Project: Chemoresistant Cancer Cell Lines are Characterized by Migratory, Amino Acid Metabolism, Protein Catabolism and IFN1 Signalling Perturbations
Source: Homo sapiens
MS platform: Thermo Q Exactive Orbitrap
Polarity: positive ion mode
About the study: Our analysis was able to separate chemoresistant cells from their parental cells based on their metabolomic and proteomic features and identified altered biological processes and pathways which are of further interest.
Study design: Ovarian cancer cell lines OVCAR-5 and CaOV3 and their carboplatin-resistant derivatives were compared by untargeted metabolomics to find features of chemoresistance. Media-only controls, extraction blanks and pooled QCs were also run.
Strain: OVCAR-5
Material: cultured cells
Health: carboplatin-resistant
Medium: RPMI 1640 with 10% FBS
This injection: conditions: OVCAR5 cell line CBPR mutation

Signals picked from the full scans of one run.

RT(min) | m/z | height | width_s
7.83 | 196.064 | 2.2e6 | 15
7.83 | 503.713 | 8.6e5 | 11
7.83 | 189.123 | 7.4e5 | 10
7.83 | 91.054 | 6.2e5 | 9
7.83 | 331.988 | 5.6e5 | 21
7.83 | 215.093 | 5.5e5 | 9
7.84 | 169.069 | 1.5e6 | 15
7.84 | 212.116 | 7.3e5 | 15
7.86 | 85.028 | 6.0e5 | 22
7.87 | 300.204 | 1.2e6 | 16
7.87 | 701.493 | 5.8e5 | 7
7.89 | 482.214 | 1.6e6 | 18
7.89 | 279.159 | 7.5e5 | 25
7.89 | 119.090 | 5.5e5 | 12
7.90 | 419.058 | 5.5e5 | 17
7.92 | 324.092 | 7.8e5 | 14
7.92 | 336.180 | 7.5e5 | 21
7.92 | 353.093 | 7.1e5 | 10
7.92 | 204.087 | 6.9e5 | 15
7.92 | 88.076 | 6.3e5 | 18
7.93 | 102.055 | 1.6e6 | 11
7.95 | 158.081 | 1.3e6 | 50
7.95 | 190.108 | 1.1e6 | 20
7.95 | 199.145 | 6.8e5 | 27
7.95 | 91.054 | 5.5e5 | 14
7.96 | 144.934 | 1.0e6 | 17
7.96 | 419.772 | 7.1e5 | 14
7.96 | 565.207 | 5.4e5 | 18
7.98 | 256.300 | 7.3e5 | 38
7.99 | 222.123 | 1.2e6 | 28
8.01 | 254.102 | 7.3e5 | 13
8.02 | 151.062 | 1.5e6 | 13
8.02 | 410.138 | 1.1e6 | 27
8.02 | 333.812 | 6.0e5 | 22
8.02 | 209.165 | 6.0e5 | 10
8.02 | 223.096 | 5.4e5 | 13
8.05 | 586.186 | 1.6e6 | 50
8.05 | 312.130 | 1.3e6 | 15
8.05 | 399.945 | 7.4e5 | 35
8.05 | 189.123 | 6.5e5 | 15
8.05 | 330.906 | 5.9e5 | 8
8.07 | 145.007 | 1.3e6 | 5
8.07 | 146.964 | 1.0e6 | 13
8.08 | 144.973 | 2.9e6 | 110
8.08 | 220.096 | 8.3e5 | 13
8.08 | 194.048 | 7.9e5 | 8
8.08 | 572.228 | 6.4e5 | 25
8.10 | 100.112 | 7.6e5 | 84
8.11 | 227.677 | 1.1e6 | 10
8.11 | 212.056 | 5.7e5 | 10
8.13 | 206.081 | 2.0e6 | 15
8.13 | 114.091 | 8.7e5 | 77
8.14 | 147.000 | 1.6e6 | 16
8.14 | 160.097 | 1.0e6 | 41
8.14 | 142.086 | 8.1e5 | 54
8.14 | 233.955 | 7.7e5 | 5
8.14 | 421.055 | 7.4e5 | 5
8.14 | 233.891 | 7.0e5 | 13
8.14 | 358.918 | 6.3e5 | 10
8.14 | 198.078 | 6.3e5 | 9
8.16 | 413.289 | 7.7e5 | 15
8.16 | 228.087 | 7.4e5 | 10
8.16 | 166.980 | 5.6e5 | 31
8.17 | 258.074 | 8.0e5 | 36
8.17 | 217.033 | 7.6e5 | 53
8.17 | 286.017 | 6.9e5 | 11
8.19 | 453.188 | 1.2e6 | 44
8.19 | 229.082 | 7.4e5 | 14
8.19 | 401.943 | 7.3e5 | 32
8.19 | 759.571 | 5.7e5 | 16
8.20 | 178.053 | 1.3e6 | 36
8.20 | 244.878 | 1.1e6 | 25
8.20 | 242.880 | 7.4e5 | 36
8.22 | 95.060 | 1.5e6 | 38
8.22 | 480.900 | 6.2e5 | 24
8.22 | 242.792 | 5.5e5 | 9
8.24 | 141.114 | 2.6e6 | 100
8.24 | 467.196 | 2.2e6 | 18
8.24 | 123.955 | 7.4e5 | 15
8.24 | 277.229 | 5.6e5 | 10
8.28 | 237.108 | 1.1e6 | 8
8.28 | 233.956 | 7.2e5 | 5
8.28 | 119.090 | 6.8e5 | 25
8.28 | 137.071 | 6.2e5 | 22
8.28 | 340.217 | 6.1e5 | 11
8.30 | 212.897 | 1.1e6 | 29
8.30 | 250.051 | 1.1e6 | 13
8.30 | 184.061 | 9.2e5 | 9
8.30 | 178.086 | 7.6e5 | 12
8.30 | 235.888 | 7.0e5 | 16
8.31 | 202.071 | 6.5e5 | 10
8.31 | 223.095 | 5.4e5 | 22
8.33 | 397.080 | 8.8e5 | 35
8.33 | 116.071 | 6.4e5 | 44
8.36 | 243.103 | 1.3e6 | 29
8.36 | 468.199 | 8.0e5 | 19
8.36 | 377.096 | 5.7e5 | 12
8.37 | 154.050 | 1.3e6 | 10
8.37 | 192.052 | 6.7e5 | 16
8.39 | 235.080 | 6.9e5 | 11
8.39 | 147.085 | 6.3e5 | 8
8.39 | 134.032 | 6.0e5 | 5
8.39 | 293.113 | 5.8e5 | 15
8.40 | 227.187 | 7.5e5 | 43
8.42 | 197.129 | 1.3e6 | 15
8.43 | 148.043 | 2.0e6 | 14
8.43 | 440.149 | 1.9e6 | 16
8.43 | 305.124 | 1.7e6 | 17
8.43 | 156.077 | 8.9e5 | 54
8.43 | 351.250 | 8.6e5 | 35
8.45 | 463.209 | 1.0e6 | 15
8.45 | 150.112 | 9.8e5 | 15
8.46 | 172.116 | 8.9e5 | 43
8.46 | 278.986 | 7.5e5 | 18
8.46 | 503.714 | 6.1e5 | 9
8.48 | 461.211 | 2.1e6 | 12
8.48 | 244.098 | 2.0e6 | 14
8.48 | 257.113 | 1.0e6 | 21
8.48 | 138.066 | 6.1e5 | 20
8.48 | 390.224 | 5.7e5 | 5
8.49 | 251.078 | 2.7e6 | 14
8.49 | 184.097 | 1.4e6 | 20
8.49 | 137.046 | 1.1e6 | 10
8.49 | 472.377 | 8.6e5 | 22
8.49 | 147.027 | 6.4e5 | 92
8.49 | 215.094 | 6.4e5 | 16
8.49 | 233.891 | 6.3e5 | 15
8.49 | 193.045 | 6.0e5 | 10
8.51 | 146.964 | 1.1e6 | 18
8.51 | 98.024 | 7.5e5 | 8
8.51 | 298.097 | 6.3e5 | 6
8.51 | 165.058 | 5.8e5 | 6
8.52 | 145.027 | 1.3e6 | 44
8.52 | 591.644 | 6.3e5 | 13
8.54 | 214.082 | 3.4e6 | 15
8.54 | 88.022 | 1.8e6 | 15
8.55 | 572.227 | 3.4e6 | 10
8.55 | 594.209 | 2.6e6 | 14
8.55 | 90.055 | 1.4e6 | 10
8.55 | 222.107 | 1.1e6 | 5
8.55 | 324.092 | 8.9e5 | 15
8.55 | 267.174 | 6.6e5 | 12
8.57 | 202.107 | 3.0e6 | 15
8.57 | 443.224 | 2.5e6 | 11
8.57 | 433.203 | 2.0e6 | 14
8.57 | 371.157 | 5.4e5 | 5
8.58 | 441.227 | 3.3e6 | 10
8.58 | 246.114 | 1.5e6 | 15
8.58 | 239.141 | 1.3e6 | 13
8.58 | 220.153 | 1.0e6 | 17
8.60 | 466.204 | 1.2e6 | 10
8.60 | 573.230 | 1.0e6 | 9
8.60 | 231.134 | 7.7e5 | 22
8.61 | 481.175 | 2.3e6 | 11
8.61 | 227.085 | 1.3e6 | 15
8.61 | 140.038 | 1.1e6 | 12
8.61 | 208.064 | 5.5e5 | 19
8.63 | 415.038 | 1.7e6 | 14
8.63 | 91.052 | 1.3e6 | 19
8.63 | 88.278 | 1.2e6 | 14
8.63 | 746.605 | 8.7e5 | 22
8.63 | 926.333 | 7.9e5 | 7
8.63 | 322.827 | 7.9e5 | 7
8.63 | 417.036 | 6.3e5 | 15
8.64 | 335.106 | 2.6e6 | 14
8.64 | 729.207 | 1.7e6 | 15
8.64 | 767.141 | 7.7e5 | 11
8.64 | 413.288 | 7.6e5 | 5
8.64 | 322.867 | 7.3e5 | 9
8.64 | 331.109 | 6.7e5 | 24
8.66 | 91.055 | 2.7e6 | 16
8.66 | 314.092 | 1.5e6 | 19
8.66 | 212.074 | 1.1e6 | 6
8.66 | 138.066 | 8.7e5 | 15
8.66 | 174.058 | 7.9e5 | 12
8.66 | 371.041 | 7.2e5 | 18
8.66 | 158.117 | 6.2e5 | 15
8.66 | 482.178 | 5.9e5 | 5
8.67 | 112.051 | 2.2e6 | 16
8.67 | 180.077 | 1.4e6 | 14
8.67 | 353.058 | 1.3e6 | 6
8.67 | 263.120 | 6.7e5 | 7
8.67 | 128.053 | 6.6e5 | 15
8.71 | 144.963 | 2.6e6 | 6
8.71 | 145.004 | 2.5e6 | 3
8.71 | 523.222 | 1.4e6 | 17
8.71 | 114.037 | 8.7e5 | 17
8.71 | 478.901 | 7.0e5 | 15
8.72 | 328.139 | 2.5e6 | 19
8.72 | 480.900 | 1.0e6 | 10
8.72 | 600.405 | 8.1e5 | 40
8.72 | 743.180 | 7.6e5 | 15
8.74 | 391.967 | 1.1e6 | 16
8.74 | 389.968 | 9.4e5 | 27
8.74 | 260.009 | 6.8e5 | 6
8.74 | 221.092 | 6.0e5 | 13
8.74 | 188.176 | 5.9e5 | 9
8.75 | 301.036 | 3.0e6 | 11
8.75 | 456.180 | 1.4e6 | 11
8.75 | 398.174 | 1.0e6 | 15
8.75 | 565.207 | 1.0e6 | 21
8.75 | 222.080 | 7.6e5 | 11
8.75 | 190.108 | 7.6e5 | 36
8.78 | 303.034 | 1.1e6 | 38
8.78 | 462.350 | 1.0e6 | 16
8.80 | 391.073 | 2.1e6 | 25
8.81 | 212.116 | 9.5e5 | 27
8.83 | 146.961 | 7.1e5 | 6
8.83 | 271.092 | 5.8e5 | 7
8.86 | 176.092 | 7.4e5 | 8
8.87 | 144.967 | 2.1e6 | 31
8.87 | 153.860 | 7.6e5 | 34
8.87 | 242.792 | 5.9e5 | 5
8.87 | 256.101 | 5.5e5 | 11
8.89 | 351.251 | 7.5e5 | 15
8.90 | 186.124 | 1.1e6 | 101
8.90 | 188.056 | 9.9e5 | 17
8.90 | 149.023 | 8.8e5 | 57
8.90 | 315.158 | 7.4e5 | 25
8.92 | 255.097 | 3.4e6 | 15
8.92 | 397.080 | 1.0e6 | 12
8.92 | 145.868 | 6.8e5 | 10
8.93 | 145.002 | 3.3e6 | 12
8.93 | 144.958 | 1.7e6 | 15
8.93 | 147.002 | 1.5e6 | 21
8.93 | 146.957 | 7.9e5 | 15
8.93 | 212.130 | 7.5e5 | 6
8.93 | 212.054 | 6.4e5 | 11
8.95 | 209.165 | 6.1e5 | 10
8.95 | 279.159 | 5.9e5 | 11
8.96 | 146.990 | 2.4e6 | 20
8.96 | 265.887 | 7.2e5 | 14
8.96 | 340.217 | 5.5e5 | 8
8.98 | 219.142 | 2.9e6 | 14
8.98 | 152.057 | 1.0e6 | 18
8.98 | 217.033 | 7.4e5 | 21
8.98 | 146.064 | 7.0e5 | 13
8.99 | 147.978 | 2.2e6 | 86
8.99 | 200.092 | 1.4e6 | 37
8.99 | 125.954 | 6.9e5 | 18
8.99 | 118.082 | 5.6e5 | 17
9.01 | 298.114 | 2.0e6 | 16
9.01 | 312.105 | 2.0e6 | 11
9.01 | 356.818 | 9.9e5 | 9
9.01 | 374.749 | 8.4e5 | 20
9.01 | 267.885 | 6.6e5 | 13
9.01 | 320.097 | 6.1e5 | 10
9.02 | 144.998 | 2.8e6 | 30
9.02 | 90.055 | 2.0e6 | 11
9.02 | 145.030 | 1.7e6 | 44
9.02 | 128.071 | 1.5e6 | 29
9.02 | 146.961 | 1.5e6 | 11
9.02 | 413.288 | 8.1e5 | 24
9.02 | 237.087 | 7.4e5 | 14
9.02 | 139.050 | 7.3e5 | 14
9.02 | 445.750 | 7.2e5 | 6
9.02 | 215.094 | 6.0e5 | 15
9.04 | 86.060 | 2.6e6 | 14
9.05 | 175.119 | 6.3e5 | 15
9.07 | 145.005 | 1.7e6 | 8
9.07 | 242.880 | 1.2e6 | 24
9.07 | 332.122 | 6.8e5 | 13
9.07 | 405.823 | 6.0e5 | 5
9.07 | 333.811 | 5.5e5 | 16
9.08 | 144.963 | 3.3e6 | 12
9.08 | 114.055 | 2.0e6 | 23
9.08 | 150.112 | 1.7e6 | 15
9.08 | 215.036 | 1.5e6 | 16
9.08 | 147.029 | 7.4e5 | 6
9.08 | 221.035 | 6.8e5 | 14
9.08 | 233.876 | 5.8e5 | 5
9.10 | 146.992 | 1.9e6 | 154
9.10 | 244.878 | 1.3e6 | 25
9.10 | 104.959 | 7.3e5 | 86
9.10 | 760.583 | 7.2e5 | 5
9.10 | 340.739 | 6.2e5 | 22
9.10 | 444.852 | 6.0e5 | 9
9.10 | 192.087 | 5.9e5 | 5
9.10 | 239.139 | 5.7e5 | 8
9.11 | 314.892 | 9.4e5 | 10
9.11 | 591.643 | 6.9e5 | 14
9.11 | 289.097 | 5.9e5 | 10
9.13 | 144.935 | 1.5e6 | 56
9.13 | 355.918 | 1.1e6 | 16
9.13 | 395.215 | 7.9e5 | 31
9.15 | 146.964 | 8.9e5 | 7
9.15 | 274.025 | 7.3e5 | 18
9.16 | 241.155 | 2.6e6 | 15
9.16 | 215.049 | 1.3e6 | 13
9.16 | 139.042 | 9.2e5 | 10
9.16 | 357.917 | 8.9e5 | 16
9.16 | 174.076 | 8.4e5 | 10
9.16 | 130.050 | 7.7e5 | 19
9.16 | 370.753 | 7.3e5 | 31
9.16 | 138.055 | 7.1e5 | 11
9.18 | 145.026 | 1.4e6 | 9
9.18 | 446.850 | 9.4e5 | 12
9.18 | 156.066 | 9.1e5 | 16
9.18 | 235.080 | 8.9e5 | 21
9.18 | 316.890 | 8.8e5 | 10
9.18 | 147.027 | 7.8e5 | 36
9.18 | 422.744 | 6.7e5 | 7
9.19 | 701.492 | 9.5e5 | 29
9.19 | 90.091 | 6.6e5 | 10
9.21 | 210.899 | 1.3e6 | 40
9.21 | 95.060 | 1.3e6 | 33
9.21 | 218.102 | 1.1e6 | 24
9.21 | 195.122 | 9.0e5 | 70
9.21 | 355.223 | 7.6e5 | 13
9.21 | 118.082 | 5.9e5 | 5
9.22 | 229.155 | 3.5e6 | 16
9.22 | 349.766 | 1.8e6 | 5
9.22 | 186.076 | 1.0e6 | 8
9.22 | 176.092 | 6.5e5 | 25
9.22 | 285.241 | 6.4e5 | 7
9.24 | 208.064 | 7.2e5 | 25
9.27 | 164.981 | 1.6e6 | 37
9.28 | 136.048 | 3.0e6 | 13
9.28 | 188.176 | 8.5e5 | 38
9.30 | 114.034 | 2.5e6 | 13
9.30 | 279.131 | 1.1e6 | 8
9.30 | 229.181 | 7.0e5 | 53
9.31 | 175.987 | 3.5e6 | 9
9.31 | 145.002 | 2.6e6 | 5
9.31 | 322.867 | 6.7e5 | 5
9.31 | 146.964 | 6.1e5 | 9
9.33 | 394.879 | 3.6e6 | 12
9.33 | 398.876 | 2.5e6 | 10
9.33 | 486.292 | 2.3e6 | 10
9.33 | 340.239 | 2.2e6 | 9
9.33 | 485.810 | 2.0e6 | 7
9.33 | 487.809 | 1.5e6 | 11
9.33 | 339.141 | 1.3e6 | 9
9.33 | 177.986 | 1.3e6 | 13
9.33 | 92.058 | 6.4e5 | 72
9.33 | 249.107 | 6.2e5 | 6
9.34 | 349.264 | 3.2e6 | 56
9.34 | 309.944 | 1.3e6 | 12
9.34 | 121.958 | 1.3e6 | 53
9.34 | 331.255 | 9.6e5 | 10
9.34 | 324.866 | 8.2e5 | 6
9.34 | 152.022 | 7.4e5 | 12
9.34 | 347.136 | 6.5e5 | 7
9.34 | 86.071 | 6.5e5 | 9
9.34 | 103.951 | 5.9e5 | 43
9.37 | 158.118 | 2.1e6 | 9
9.37 | 114.100 | 1.9e6 | 14
9.37 | 114.084 | 1.4e6 | 5
9.37 | 227.677 | 1.1e6 | 64
9.37 | 215.139 | 9.3e5 | 29
9.37 | 151.862 | 9.0e5 | 55
9.37 | 472.377 | 7.5e5 | 51
9.37 | 316.910 | 6.1e5 | 14
9.39 | 174.022 | 1.9e6 | 11
9.39 | 326.157 | 1.2e6 | 14
9.39 | 483.813 | 9.8e5 | 16
9.39 | 139.050 | 7.3e5 | 21
9.40 | 226.082 | 1.1e6 | 17
9.40 | 123.955 | 8.6e5 | 33
9.40 | 128.071 | 6.5e5 | 20
9.40 | 190.108 | 6.1e5 | 23
9.42 | 192.069 | 1.3e6 | 13
9.42 | 128.953 | 9.1e5 | 33
9.43 | 153.860 | 8.7e5 | 11
9.43 | 125.954 | 6.5e5 | 17
9.46 | 144.960 | 2.2e6 | 11
9.46 | 162.985 | 1.8e6 | 57
9.46 | 236.073 | 7.6e5 | 16
9.46 | 351.250 | 7.2e5 | 10
9.46 | 332.122 | 5.4e5 | 6
9.48 | 141.114 | 2.9e6 | 62
9.48 | 178.086 | 2.9e6 | 12
9.48 | 147.000 | 1.2e6 | 15
9.48 | 114.091 | 7.7e5 | 24
9.48 | 235.888 | 6.7e5 | 6
9.48 | 170.092 | 6.4e5 | 11
9.48 | 217.032 | 6.2e5 | 13
9.48 | 201.087 | 6.1e5 | 6
9.48 | 118.082 | 5.9e5 | 9
9.49 | 144.973 | 3.5e6 | 67
9.49 | 445.165 | 1.8e6 | 14
9.49 | 166.980 | 8.2e5 | 17
9.49 | 227.187 | 7.6e5 | 20
9.49 | 315.158 | 7.5e5 | 7
9.49 | 332.947 | 6.4e5 | 8
9.49 | 147.025 | 5.8e5 | 8
9.51 | 123.964 | 3.0e6 | 86
9.51 | 298.115 | 1.8e6 | 14
9.51 | 263.069 | 1.7e6 | 15
9.51 | 330.124 | 1.5e6 | 10
9.51 | 244.014 | 1.3e6 | 21
9.51 | 356.279 | 7.0e5 | 30
9.51 | 221.035 | 6.9e5 | 5
9.52 | 276.144 | 3.0e6 | 18
9.52 | 262.165 | 2.9e6 | 21
9.52 | 244.878 | 1.2e6 | 41
9.52 | 235.689 | 6.2e5 | 6
9.54 | 250.051 | 2.6e6 | 30
9.54 | 146.968 | 1.8e6 | 71
9.54 | 242.881 | 1.2e6 | 30
